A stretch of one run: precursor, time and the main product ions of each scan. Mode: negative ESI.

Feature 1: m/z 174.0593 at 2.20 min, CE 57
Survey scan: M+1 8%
mass:
75.1022, 99.9259, 115.9205, 116.9283
RelativeIntensity:
32, 100, 48, 63

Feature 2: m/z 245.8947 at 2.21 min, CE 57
mass:
61.9882, 91.9209, 199.9016, 245.8947
RelativeIntensity:
100, 2, 15, 34

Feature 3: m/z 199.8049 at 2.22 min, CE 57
mass:
61.9881, 162.8392, 162.8799, 164.8361, 199.8051
RelativeIntensity:
5, 82, 2, 72, 100

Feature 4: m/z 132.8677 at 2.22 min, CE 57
mass:
79.9376, 115.9206, 126.9037, 132.8678
RelativeIntensity:
2, 6, 3, 100

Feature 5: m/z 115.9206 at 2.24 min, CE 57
mass:
64.8258, 65.1396, 70.8149, 75.8010, 92.3048, 99.9258, 115.9207
RelativeIntensity:
5, 4, 4, 4, 5, 58, 100

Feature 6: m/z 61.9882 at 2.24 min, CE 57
mass:
61.9882
RelativeIntensity:
100

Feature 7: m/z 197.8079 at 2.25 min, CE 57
mass:
61.9882, 103.9202, 160.8420, 162.8391, 197.8079
RelativeIntensity:
5, 2, 38, 100, 62

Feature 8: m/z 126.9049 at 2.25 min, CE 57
mass:
67.7864, 126.9049
RelativeIntensity:
1, 100

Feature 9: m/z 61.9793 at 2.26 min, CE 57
mass:
61.9882
RelativeIntensity:
100

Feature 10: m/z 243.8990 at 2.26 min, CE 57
mass:
61.9882, 103.9202, 105.9256, 151.9139, 197.9066, 215.9206, 243.8993
RelativeIntensity:
100, 8, 2, 3, 18, 4, 36

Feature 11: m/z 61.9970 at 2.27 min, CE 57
mass:
61.9882
RelativeIntensity:
100

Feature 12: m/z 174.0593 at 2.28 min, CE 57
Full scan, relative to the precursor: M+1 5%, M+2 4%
mass:
61.9883, 99.9258, 115.9205, 116.9288, 174.0592
RelativeIntensity:
61, 98, 48, 100, 77

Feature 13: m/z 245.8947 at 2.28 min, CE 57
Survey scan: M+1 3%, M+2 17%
mass:
61.9882, 91.9210, 199.9014, 245.8947
RelativeIntensity:
100, 2, 13, 27

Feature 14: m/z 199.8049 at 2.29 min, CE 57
mass:
61.9881, 162.8391, 164.8360, 199.8050
RelativeIntensity:
3, 100, 89, 93

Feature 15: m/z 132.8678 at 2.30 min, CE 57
mass:
52.3701, 53.5054, 57.8167, 60.2455, 62.1097, 62.7335, 71.0071, 74.1434, 93.5774, 105.6428, 115.9208, 118.6280, 129.8171, 132.8678
RelativeIntensity:
2, 2, 2, 3, 2, 2, 2, 2, 2, 2, 6, 2, 2, 100

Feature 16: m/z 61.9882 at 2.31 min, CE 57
mass:
61.9882
RelativeIntensity:
100

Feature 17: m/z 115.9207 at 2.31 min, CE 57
mass:
51.1127, 67.9723, 99.9258, 115.9206
RelativeIntensity:
5, 4, 78, 100

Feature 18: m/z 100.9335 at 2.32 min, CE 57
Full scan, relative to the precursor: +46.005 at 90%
mass:
70.4246, 73.7468, 96.2972, 100.9336
RelativeIntensity:
37, 39, 44, 100

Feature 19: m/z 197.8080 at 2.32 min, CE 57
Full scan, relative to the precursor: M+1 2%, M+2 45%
mass:
61.9882, 160.8421, 162.8391, 197.8079
RelativeIntensity:
3, 36, 100, 90

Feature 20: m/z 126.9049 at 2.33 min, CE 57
mass:
57.0858, 67.9434, 68.9977, 126.9049
RelativeIntensity:
1, 1, 1, 100

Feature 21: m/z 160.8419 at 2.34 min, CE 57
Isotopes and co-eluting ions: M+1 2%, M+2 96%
mass:
116.9287, 117.0747, 160.8421
RelativeIntensity:
2, 3, 100

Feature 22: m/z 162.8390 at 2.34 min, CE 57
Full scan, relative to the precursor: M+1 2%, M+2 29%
mass:
61.9882, 70.9130, 70.9523, 92.9956, 118.9926, 142.9931, 152.1829, 162.8392
RelativeIntensity:
21, 2, 2, 5, 11, 3, 2, 100

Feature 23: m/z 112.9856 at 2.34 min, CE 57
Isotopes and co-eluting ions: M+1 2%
mass:
68.9957, 112.9856
RelativeIntensity:
100, 3

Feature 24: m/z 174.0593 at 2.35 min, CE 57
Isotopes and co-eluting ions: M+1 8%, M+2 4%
mass:
66.9367, 69.0355, 99.9257, 115.9203, 116.9286, 174.0593
RelativeIntensity:
21, 21, 52, 30, 26, 100

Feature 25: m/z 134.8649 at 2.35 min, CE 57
mass:
125.9544, 128.8333, 134.8653
RelativeIntensity:
2, 2, 100

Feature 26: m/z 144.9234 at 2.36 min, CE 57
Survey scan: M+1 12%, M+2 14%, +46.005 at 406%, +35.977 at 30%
mass:
53.5891, 80.9953, 101.5424, 115.9207, 137.6340
RelativeIntensity:
14, 23, 14, 100, 15

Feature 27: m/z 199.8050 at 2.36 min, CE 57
mass:
162.8391, 164.8361, 199.8051
RelativeIntensity:
87, 75, 100

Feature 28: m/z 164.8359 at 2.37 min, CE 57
mass:
57.7605, 75.2526, 77.6604, 90.8906, 96.0224, 117.5683, 162.7292, 164.8361
RelativeIntensity:
4, 4, 5, 3, 4, 4, 4, 100

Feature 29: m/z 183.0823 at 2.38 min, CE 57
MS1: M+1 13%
mass:
68.9958, 94.9171, 96.9598, 112.9031, 112.9856, 116.9962, 138.9064, 139.0762, 139.0924, 179.1187, 183.0819
RelativeIntensity:
29, 26, 14, 7, 21, 8, 13, 10, 83, 8, 100

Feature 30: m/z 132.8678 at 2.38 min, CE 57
mass:
54.4182, 60.5720, 62.4611, 83.9960, 115.9207, 132.8679
RelativeIntensity:
2, 2, 2, 2, 8, 100

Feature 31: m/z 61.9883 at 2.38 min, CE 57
mass:
61.9882
RelativeIntensity:
100

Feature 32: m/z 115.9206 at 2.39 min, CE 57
mass:
52.8624, 56.4936, 58.6264, 77.8293, 99.9258, 115.9205
RelativeIntensity:
5, 5, 5, 6, 84, 100

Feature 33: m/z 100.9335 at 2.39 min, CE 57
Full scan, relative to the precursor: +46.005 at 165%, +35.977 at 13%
mass:
62.8650, 100.9330
RelativeIntensity:
49, 100

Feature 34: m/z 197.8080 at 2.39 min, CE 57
mass:
160.8420, 162.8391, 197.8079
RelativeIntensity:
37, 100, 66

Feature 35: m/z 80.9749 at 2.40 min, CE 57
mass:
56.4062, 74.3195
RelativeIntensity:
84, 100

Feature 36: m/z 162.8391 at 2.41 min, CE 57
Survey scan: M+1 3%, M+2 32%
mass:
61.9883, 92.9958, 118.9927, 142.9926, 162.8391
RelativeIntensity:
1, 3, 6, 1, 100

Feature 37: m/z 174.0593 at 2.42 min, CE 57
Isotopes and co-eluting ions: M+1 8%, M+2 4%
mass:
53.6868, 85.2127, 90.4159, 99.9257, 116.9279, 167.2435, 174.0598
RelativeIntensity:
13, 14, 14, 36, 22, 16, 100

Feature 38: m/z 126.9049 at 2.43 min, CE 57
mass:
126.8742, 126.8825, 126.9049, 126.9310
RelativeIntensity:
1, 1, 100, 1

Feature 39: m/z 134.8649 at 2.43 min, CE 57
mass:
52.7055, 57.2804, 75.6476, 79.4877, 124.7338, 134.8652
RelativeIntensity:
2, 2, 3, 3, 3, 100

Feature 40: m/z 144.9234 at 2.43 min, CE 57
mass:
80.9955, 99.9259, 104.9203, 115.9206
RelativeIntensity:
25, 24, 20, 100

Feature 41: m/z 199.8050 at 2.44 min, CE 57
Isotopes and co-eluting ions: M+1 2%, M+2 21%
mass:
162.8391, 164.8360, 199.8050
RelativeIntensity:
78, 71, 100

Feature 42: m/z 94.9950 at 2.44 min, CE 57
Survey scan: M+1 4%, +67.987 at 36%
mass:
67.6735, 75.4950, 76.9700, 94.9950
RelativeIntensity:
15, 13, 22, 100

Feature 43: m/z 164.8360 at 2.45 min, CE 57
mass:
81.1036, 121.0293, 132.9872, 164.8360
RelativeIntensity:
2, 2, 2, 100

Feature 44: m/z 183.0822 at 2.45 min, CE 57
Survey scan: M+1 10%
mass:
94.9170, 139.0924, 183.0822
RelativeIntensity:
3, 100, 100

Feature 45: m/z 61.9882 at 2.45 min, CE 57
mass:
61.9883
RelativeIntensity:
100

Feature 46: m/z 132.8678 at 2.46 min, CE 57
mass:
61.9641, 73.2717, 75.5994, 115.6698, 115.9206, 132.8678
RelativeIntensity:
3, 3, 3, 3, 7, 100

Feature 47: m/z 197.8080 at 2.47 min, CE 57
mass:
160.8421, 162.8391, 197.8080
RelativeIntensity:
34, 100, 65

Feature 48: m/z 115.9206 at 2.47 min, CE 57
mass:
55.5389, 62.7676, 69.9540, 81.1704, 95.8132, 96.6311, 99.9258, 115.9207
RelativeIntensity:
5, 4, 5, 5, 5, 5, 83, 100

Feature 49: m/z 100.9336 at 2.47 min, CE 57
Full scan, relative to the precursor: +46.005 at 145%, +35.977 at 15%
mass:
68.9728, 73.8817, 100.9335
RelativeIntensity:
40, 38, 100

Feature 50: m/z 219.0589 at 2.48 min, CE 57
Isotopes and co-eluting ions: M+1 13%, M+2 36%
mass:
77.8981, 170.9866, 181.9942, 183.0818, 183.9119, 184.8767, 198.9813, 202.8866
RelativeIntensity:
28, 32, 28, 100, 38, 46, 39, 42

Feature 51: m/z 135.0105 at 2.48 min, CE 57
mass:
69.9616, 72.8938, 101.0484
RelativeIntensity:
94, 100, 94

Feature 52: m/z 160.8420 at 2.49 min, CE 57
mass:
51.0222, 99.9258, 101.8864, 116.9285, 142.9239, 160.8421
RelativeIntensity:
1, 2, 1, 8, 2, 100

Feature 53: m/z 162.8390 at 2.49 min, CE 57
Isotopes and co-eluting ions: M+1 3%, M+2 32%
mass:
54.0719, 92.9958, 94.1321, 118.9923, 142.9928, 149.8895, 162.8391
RelativeIntensity:
1, 3, 1, 6, 1, 1, 100

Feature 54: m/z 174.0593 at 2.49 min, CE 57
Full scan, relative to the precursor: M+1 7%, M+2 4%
mass:
76.8990, 99.9258, 115.9201, 174.0598
RelativeIntensity:
19, 66, 28, 100

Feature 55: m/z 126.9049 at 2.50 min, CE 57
mass:
52.9830, 55.9805, 62.0346, 65.9119, 82.9460, 126.9049
RelativeIntensity:
1, 1, 1, 1, 1, 100

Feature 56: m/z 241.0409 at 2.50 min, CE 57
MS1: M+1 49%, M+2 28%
mass:
55.0479, 112.9690, 116.9957, 139.0925, 150.9157, 154.9921, 183.0822, 213.8765, 221.9013, 241.0405
RelativeIntensity:
4, 4, 6, 24, 5, 5, 100, 5, 4, 22

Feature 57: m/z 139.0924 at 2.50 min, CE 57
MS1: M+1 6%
mass:
65.4239, 67.6082, 89.0644, 139.0921
RelativeIntensity:
42, 44, 38, 100

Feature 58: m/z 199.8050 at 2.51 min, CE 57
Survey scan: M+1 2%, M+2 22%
mass:
162.8391, 164.8361, 199.8050
RelativeIntensity:
90, 83, 100

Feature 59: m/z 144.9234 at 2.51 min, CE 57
mass:
80.9958, 104.9958, 115.9205, 128.0517
RelativeIntensity:
49, 23, 100, 17

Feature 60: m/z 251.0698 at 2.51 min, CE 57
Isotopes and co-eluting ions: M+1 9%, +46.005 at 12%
mass:
116.9959, 139.0927, 142.0060, 165.9827, 183.0821
RelativeIntensity:
5, 19, 4, 4, 100

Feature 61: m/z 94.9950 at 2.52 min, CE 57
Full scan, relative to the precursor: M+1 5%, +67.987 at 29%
mass:
64.0640, 94.9949
RelativeIntensity:
12, 100

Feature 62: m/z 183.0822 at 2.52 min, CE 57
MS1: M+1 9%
mass:
136.0703, 139.0924, 183.0821
RelativeIntensity:
3, 96, 100

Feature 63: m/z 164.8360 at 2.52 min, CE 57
mass:
56.0677, 67.9705, 104.9217, 121.0298, 164.8361
RelativeIntensity:
2, 2, 2, 3, 100

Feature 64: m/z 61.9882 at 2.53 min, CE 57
mass:
61.9882
RelativeIntensity:
100

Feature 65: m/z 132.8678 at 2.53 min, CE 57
mass:
71.7978, 115.9207, 132.8678
RelativeIntensity:
3, 7, 100

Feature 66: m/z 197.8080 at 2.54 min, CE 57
mass:
160.8421, 162.8391, 197.8079
RelativeIntensity:
37, 100, 76

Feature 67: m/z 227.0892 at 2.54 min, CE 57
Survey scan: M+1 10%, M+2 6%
mass:
92.9955, 116.9952, 139.0923, 142.9925, 162.9989, 165.0718, 183.0824, 186.9986, 227.0905
RelativeIntensity:
100, 30, 25, 89, 58, 96, 98, 27, 93

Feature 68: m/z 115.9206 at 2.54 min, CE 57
mass:
51.8923, 54.1560, 54.2528, 99.9259, 101.4393, 115.9206
RelativeIntensity:
4, 4, 5, 88, 5, 100

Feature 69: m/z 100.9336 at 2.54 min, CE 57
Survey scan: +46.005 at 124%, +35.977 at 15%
mass:
84.9743, 100.9337
RelativeIntensity:
38, 100

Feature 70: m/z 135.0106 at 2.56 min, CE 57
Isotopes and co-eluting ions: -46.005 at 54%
mass:
51.8303, 67.4876, 73.2643, 80.9651, 105.7178, 117.8310, 118.4389, 119.4769
RelativeIntensity:
78, 75, 72, 89, 80, 88, 100, 90

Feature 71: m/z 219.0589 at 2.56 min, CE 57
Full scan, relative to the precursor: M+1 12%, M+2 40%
mass:
132.9907, 139.0923, 183.0822, 198.9823
RelativeIntensity:
22, 32, 100, 37

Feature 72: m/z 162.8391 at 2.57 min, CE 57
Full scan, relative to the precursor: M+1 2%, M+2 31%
mass:
92.9960, 118.9926, 126.0819, 142.9921, 162.8391
RelativeIntensity:
4, 7, 1, 2, 100

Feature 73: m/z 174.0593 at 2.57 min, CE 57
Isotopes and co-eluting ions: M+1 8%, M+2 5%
mass:
99.9262, 115.9209, 116.9288, 174.0596
RelativeIntensity:
47, 31, 29, 100

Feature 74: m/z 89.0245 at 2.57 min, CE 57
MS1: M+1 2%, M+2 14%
mass:
89.0246
RelativeIntensity:
100

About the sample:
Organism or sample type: Homo sapiens; Rickettsia parkeri
Mass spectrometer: Thermo Q Exactive HF hybrid Orbitrap
Preparation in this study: Cells washed in PBS, scraped, extracted in ice-cold methanol with internal lipid standards; HILIC metabolomics and lipidomics on Q Exactive HF, positive and negative mode separately, full MS-ddMS2.
Study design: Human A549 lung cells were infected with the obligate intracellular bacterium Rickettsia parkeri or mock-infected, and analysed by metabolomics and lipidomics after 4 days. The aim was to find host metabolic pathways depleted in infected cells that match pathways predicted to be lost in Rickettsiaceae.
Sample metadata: time: 4 days; material: A549 cells; strain: A549; treatment: Rickettsia parkeri infection
Title: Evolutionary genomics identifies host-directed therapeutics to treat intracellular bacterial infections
